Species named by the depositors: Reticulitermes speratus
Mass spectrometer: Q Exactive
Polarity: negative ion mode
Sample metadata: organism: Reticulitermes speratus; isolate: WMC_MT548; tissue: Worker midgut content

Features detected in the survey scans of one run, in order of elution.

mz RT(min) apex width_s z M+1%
366.9043 21.19 7.6e4 6 - -
469.7796 21.19 6.0e4 11 - -
504.8016 21.19 4.9e4 6 - -
372.9011 21.28 4.8e4 760 - -
634.4079 21.42 6.6e4 20 1 42
416.8460 21.79 4.9e4 9 - -
366.9043 21.79 4.6e4 10 - -
946.3477 22.31 9.5e4 11 1 59
919.3281 22.31 7.6e4 11 1 58
929.3569 22.34 2.6e5 11 1 60
310.9310 22.61 8.1e4 986 - -
553.4573 24.58 8.1e4 11 1 30
366.9047 25.22 4.9e4 17 - -
412.1915 25.74 4.7e4 9 - -
288.9362 25.92 6.4e4 1036 - -
508.4358 26.30 6.4e4 12 1 36
455.8620 26.45 5.0e4 959 - -
320.8857 26.56 7.0e4 9 - -
529.2677 27.00 1.6e5 23 1 38
378.9180 27.16 5.6e4 766 - -
564.3432 27.97 5.8e4 11 1 44
307.8557 28.07 1.1e5 7 - -
320.8858 28.07 1.1e5 7 - -
410.8652 28.07 7.0e4 495 - -
472.8340 28.07 4.8e4 7 - -
717.5171 28.34 6.7e4 11 1 32
307.8556 28.65 8.0e4 8 - -
394.8912 28.67 7.8e4 812 - -
320.8857 28.67 7.4e4 8 - -
613.4703 28.84 7.9e4 14 1 42
441.2621 28.90 4.6e4 21 - -
451.2909 28.95 8.5e5 17 1 28
567.2598 28.95 7.2e4 17 1 38
881.5173 29.38 1.0e5 11 1 47
719.5333 29.41 8.4e4 15 1 37
248.9602 29.44 6.2e4 784 - -
857.5170 29.53 3.1e5 11 1 57
348.8589 29.78 5.7e4 7 - -
615.4860 29.97 1.4e5 15 1 36
807.5018 30.10 4.6e4 13 1 50
761.5436 30.20 6.2e4 12 1 41
242.9432 30.26 1.7e5 1373 - -
500.7837 30.29 7.9e4 14 - -
469.7798 30.29 5.9e4 8 - -
332.9215 30.46 4.9e4 324 - -
660.4600 30.49 1.5e5 12 1 42
774.5279 30.58 1.5e5 16 1 51
657.4963 30.75 2.0e5 17 1 35
857.5171 30.75 1.9e5 10 1 57
736.4907 30.75 4.7e4 11 1 43
686.4755 30.81 6.6e4 11 1 50
821.5173 30.87 5.6e4 17 1 46
901.5043 30.87 5.2e4 14 1 46
833.5171 30.91 6.2e5 14 1 49
675.5071 31.04 1.4e5 14 1 38
951.5190 31.07 8.0e4 12 1 64
967.4933 31.07 5.5e4 10 1 60
883.5322 31.10 9.5e5 14 1 55
745.5486 31.21 5.7e5 15 1 45
686.4752 31.21 2.0e5 13 1 36
813.5359 31.21 7.2e4 13 1 55
660.5149 31.21 6.5e4 15 - -
829.5093 31.21 4.8e4 15 - -
859.5320 31.25 3.5e6 11 1 51
927.5194 31.25 2.5e5 11 1 60
943.4931 31.25 1.7e5 11 1 49
1004.4558 31.25 6.5e4 11 1 38
989.4893 31.25 4.6e4 15 1 57
800.5430 31.28 1.3e5 19 1 45
995.5065 31.28 4.9e4 12 - -
878.5747 31.32 5.0e4 21 1 59
674.4754 31.38 7.9e4 16 1 38
675.5066 31.41 2.1e5 15 1 41
745.5017 31.52 1.4e5 9 1 44
808.5120 31.52 6.1e4 16 1 49
788.5431 31.52 5.5e4 20 1 58
659.5122 31.56 3.0e5 14 1 48
686.4753 31.56 6.9e4 12 - -
657.4964 31.59 4.8e4 12 - -
847.5326 31.62 8.6e4 16 1 43
712.4909 31.65 5.8e4 26 - -
641.5014 31.75 6.2e5 16 1 42
709.4887 31.75 6.6e4 18 1 42
674.4751 31.75 5.3e4 11 1 46
725.4628 31.75 5.2e4 18 1 43
826.5586 31.79 5.9e5 15 1 53
784.5115 31.79 1.0e5 32 1 43
894.5461 31.79 7.5e4 12 1 50
910.5200 31.79 5.2e4 12 1 55
771.5164 31.82 5.1e4 10 1 58
790.5222 31.86 1.1e5 18 1 47
383.3523 31.89 5.3e4 12 - -
239.9025 31.92 1.4e5 380 - -
285.9081 31.92 1.1e5 116 - -
387.8749 31.92 7.8e4 964 - -
299.9182 31.92 7.7e4 29 - -
436.8140 31.92 6.6e4 23 - -
239.9487 31.92 6.2e4 19 - -
247.9825 31.92 5.7e4 15 - -
309.8559 31.92 5.4e4 21 - -
348.8583 31.92 4.9e4 10 - -
433.1605 31.92 4.8e4 829 - -
871.5321 31.96 1.0e5 10 1 37
878.5744 31.96 7.7e4 18 1 44
700.4912 31.96 6.5e4 15 1 30
742.5466 31.99 4.6e4 13 1 54
750.5276 32.07 9.9e4 13 1 52
760.5568 32.07 5.1e4 11 1 44
847.5322 32.09 2.1e5 11 1 51
835.5327 32.09 1.8e5 12 1 48
686.4757 32.09 7.3e4 13 1 42
762.5059 32.09 6.9e4 12 1 56
747.5644 32.17 5.1e5 15 1 47
885.5479 32.17 2.6e5 13 1 49
815.5519 32.17 7.6e4 19 1 41
831.5262 32.17 4.5e4 15 1 43
689.5224 32.31 1.0e5 17 1 39
806.4935 32.31 9.8e4 11 1 55
738.5065 32.35 8.3e5 13 1 44
822.4675 32.35 6.3e4 11 1 47
659.5119 32.38 1.2e5 21 1 45
759.5641 32.38 7.4e4 17 1 45
844.5306 32.38 5.9e4 17 - -
776.5430 32.41 5.7e5 19 1 44
790.5222 32.41 7.6e4 19 1 54
860.5044 32.41 5.0e4 13 1 55
673.5273 32.45 1.2e5 21 1 47
845.5558 32.45 8.0e4 10 1 56
632.3918 32.45 7.3e4 17 1 31
648.3870 32.45 4.8e4 17 1 43
835.5322 32.52 3.7e5 13 1 48
688.4907 32.59 4.6e5 13 1 37
604.4696 32.65 6.5e4 16 1 44
643.5169 32.69 6.8e5 32 1 44
264.9342 32.69 8.0e4 551 - -
711.5041 32.72 8.1e4 32 - -
689.5224 32.72 5.5e4 15 1 39
744.5614 32.75 5.5e4 19 1 60
969.5004 32.75 5.1e4 15 2 92
861.5473 32.82 3.9e6 11 1 51
929.5347 32.82 2.9e5 11 1 51
945.5077 32.82 2.3e5 11 1 40
1013.4966 32.82 7.9e4 9 - -
997.5220 32.82 6.1e4 9 - -
991.5052 32.82 5.5e4 9 - -
1006.4719 32.82 4.8e4 11 - -
886.5178 32.82 4.5e4 13 - -
489.2819 32.87 1.1e6 22 1 29
539.2642 32.87 9.9e4 15 1 28
789.5743 32.87 9.3e4 13 1 45
655.5169 32.87 8.4e4 22 1 38
764.5433 32.87 8.3e4 13 1 32
456.2358 32.87 5.1e4 18 1 39
518.2349 32.91 4.4e5 27 1 34
596.4878 32.91 1.2e5 11 1 51
461.2874 32.91 9.0e4 20 1 28
568.2173 32.91 6.7e4 24 1 57
532.2870 32.91 5.7e4 22 - -
498.1780 32.94 4.8e4 22 1 28
688.4906 32.98 1.5e6 13 1 41
508.2060 32.98 2.0e5 29 1 31
756.4781 32.98 1.8e5 13 1 38
772.4522 32.98 1.2e5 13 1 44
761.5800 32.98 6.1e4 46 1 56
826.5585 32.98 4.6e4 24 - -
749.5789 33.01 7.1e4 15 1 41
802.5584 33.08 2.3e6 16 1 48
885.5475 33.08 1.2e6 11 1 48
870.5456 33.08 2.4e5 16 1 41
747.5163 33.08 1.6e5 13 1 56
760.5114 33.08 1.1e5 38 - -
953.5339 33.08 9.3e4 11 1 38
792.5294 33.08 8.5e4 16 1 41
954.5004 33.08 7.4e4 9 1 37
887.5203 33.08 7.0e4 14 1 44
932.5156 33.08 5.4e4 14 1 66
938.5327 33.08 5.4e4 13 - -
969.5074 33.08 4.7e4 13 - -
849.5475 33.16 1.1e5 14 1 49
861.5474 33.20 2.3e6 14 1 50
790.5583 33.20 2.1e5 22 - -
929.5353 33.20 1.5e5 14 1 56
945.5083 33.24 1.1e5 14 1 66
740.5219 33.24 7.8e4 14 1 38
852.5740 33.28 2.0e5 13 1 50
786.5271 33.31 7.4e5 48 1 43
657.5327 33.35 2.3e5 22 1 43
598.5036 33.35 1.5e5 11 1 32
770.5313 33.38 8.0e4 9 1 55
896.5610 33.42 6.2e5 18 1 55
685.5273 33.42 1.6e5 22 1 53
845.5643 33.42 1.0e5 18 1 57
880.5422 33.42 1.0e5 18 1 51
872.5998 33.42 6.5e4 18 1 76
900.5022 33.42 5.7e4 13 - -
1019.5008 33.42 4.7e4 18 - -
828.5737 33.46 6.5e6 13 1 50
912.5345 33.46 4.7e5 18 1 57
818.5452 33.46 2.0e5 18 1 55
980.5215 33.46 1.4e5 18 1 58
